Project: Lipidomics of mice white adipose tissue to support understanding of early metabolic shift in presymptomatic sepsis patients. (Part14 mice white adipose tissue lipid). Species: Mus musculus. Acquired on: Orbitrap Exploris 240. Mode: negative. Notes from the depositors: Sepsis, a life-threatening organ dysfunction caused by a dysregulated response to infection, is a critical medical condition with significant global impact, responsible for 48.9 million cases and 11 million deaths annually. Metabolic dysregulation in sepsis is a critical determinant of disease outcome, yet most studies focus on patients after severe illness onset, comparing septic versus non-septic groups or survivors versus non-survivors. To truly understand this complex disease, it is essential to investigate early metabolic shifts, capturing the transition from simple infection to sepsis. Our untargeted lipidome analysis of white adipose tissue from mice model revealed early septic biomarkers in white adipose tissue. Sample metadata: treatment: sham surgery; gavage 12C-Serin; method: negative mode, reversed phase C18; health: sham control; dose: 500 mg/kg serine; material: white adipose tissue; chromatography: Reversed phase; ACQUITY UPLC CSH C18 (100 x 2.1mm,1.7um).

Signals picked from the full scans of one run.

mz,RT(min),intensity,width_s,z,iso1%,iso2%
1157.165,14.05,4.1e5,4,1,70,68
1085.128,14.05,3.3e5,5,1,98,105
1330.037,14.05,2.1e5,4,1,90,86
1144.133,14.05,1.9e5,4,1,109,-
1328.044,14.05,1.2e5,4,1,125,-
1340.071,14.05,1.0e5,3,1,73,63
1127.208,14.05,8.3e4,4,1,55,-
1338.070,14.05,6.8e4,3,1,102,-
349.944,14.05,6.8e4,12,-,-,-
968.194,14.06,3.3e5,5,1,52,-
461.116,14.06,2.8e5,4,1,41,26
1094.220,14.06,2.8e5,5,1,62,38
1154.163,14.06,2.4e5,5,1,109,104
1119.239,14.06,1.9e5,3,1,93,54
507.121,14.06,1.2e5,5,1,42,40
616.224,14.06,1.2e5,13,-,-,-
1125.208,14.06,9.0e4,4,-,-,-
244.895,14.06,6.9e4,12,-,-,-
1234.260,14.06,6.1e4,3,1,85,68
1091.222,14.07,2.7e5,5,-,-,-
303.939,14.07,1.5e5,14,-,-,-
875.145,14.07,1.3e5,5,-,-,-
875.686,14.07,6.5e4,4,-,-,-
637.589,14.08,2.7e5,4,1,38,-
654.580,14.08,1.3e5,5,1,38,-
299.866,14.08,1.1e5,15,-,-,-
789.144,14.08,1.1e5,4,-,-,-
790.145,14.08,9.4e4,4,-,-,-
627.560,14.08,8.6e4,5,1,48,-
791.143,14.08,7.7e4,4,-,-,-
705.577,14.08,7.4e4,5,-,-,-
720.371,14.12,2.5e5,4,1,35,-
305.936,14.12,1.0e5,13,-,-,-
1270.070,14.13,1.1e5,3,1,86,76
1152.193,14.13,8.5e4,5,-,-,-
1268.072,14.13,7.5e4,3,1,96,-
1118.210,14.14,3.5e5,7,1,59,32
1098.203,14.14,7.4e4,16,-,-,-
1204.098,14.14,7.1e4,3,1,112,-
1150.137,14.15,2.9e5,3,-,-,-
1151.124,14.15,1.9e5,3,1,86,-
1148.141,14.15,1.8e5,3,1,96,-
1230.205,14.15,1.8e5,5,1,88,59
1153.194,14.15,1.5e5,5,1,75,56
1229.205,14.15,1.3e5,5,-,-,-
1140.106,14.15,8.8e4,3,1,74,72
1214.127,14.15,8.4e4,5,1,119,102
1139.241,14.15,7.2e4,3,1,95,89
1422.180,14.15,5.8e4,7,-,-,-
297.869,14.16,1.2e5,13,-,-,-
242.898,14.16,1.0e5,12,-,-,-
652.588,14.16,7.7e4,4,1,50,-
708.614,14.16,7.1e4,3,-,-,-
261.892,14.17,3.0e5,14,-,-,-
221.842,14.17,2.2e5,14,-,-,-
263.889,14.17,2.2e5,14,-,-,-
217.866,14.17,1.8e5,13,-,-,-
219.892,14.17,1.4e5,13,-,-,-
209.834,14.17,1.3e5,13,-,-,-
255.822,14.17,8.7e4,28,-,-,-
218.817,14.17,6.2e4,12,-,-,-
220.814,14.17,6.0e4,12,-,-,-
1086.129,14.18,3.5e5,4,1,94,62
207.837,14.18,3.5e5,13,-,-,-
205.840,14.18,3.5e5,13,-,-,-
219.845,14.18,3.2e5,14,-,-,-
1085.128,14.18,2.9e5,4,-,-,-
215.868,14.18,2.3e5,14,-,-,-
502.138,14.18,2.1e5,14,1,35,-
229.921,14.18,2.0e5,14,-,-,-
231.918,14.18,1.3e5,14,-,-,-
221.889,14.18,1.2e5,14,-,-,-
494.106,14.18,1.2e5,13,-,-,-
492.109,14.18,1.1e5,13,-,-,-
257.819,14.18,8.8e4,15,-,-,-
1423.178,14.18,6.9e4,7,-,-,-
241.946,14.18,6.9e4,13,-,-,-
521.083,14.18,6.7e4,7,-,-,-
416.074,14.18,6.0e4,12,-,-,-
1205.260,14.19,2.7e5,4,1,108,-
1268.231,14.20,6.6e4,8,1,76,-
1480.204,14.21,8.9e4,5,1,72,-
463.896,14.21,8.9e4,5,-,-,-
1265.229,14.21,8.7e4,11,-,-,-
1433.219,14.21,6.7e4,5,-,-,-
297.047,14.22,4.2e5,3,1,25,-
224.027,14.22,3.6e5,3,-,-,-
225.025,14.22,2.9e5,3,-,-,-
203.087,14.22,2.8e5,5,-,-,-
387.097,14.22,2.7e5,3,1,36,-
240.059,14.22,2.6e5,3,-,-,-
1347.324,14.22,2.5e5,4,1,122,-
1438.160,14.22,2.1e5,5,1,80,105
1425.194,14.22,2.0e5,3,1,89,85
1336.306,14.22,1.7e5,5,1,79,-
241.056,14.22,1.5e5,4,-,-,-
1026.251,14.22,1.4e5,3,1,77,63
745.138,14.22,1.3e5,7,-,-,-
1335.306,14.22,1.3e5,3,-,-,-
576.863,14.22,1.2e5,18,-,-,-
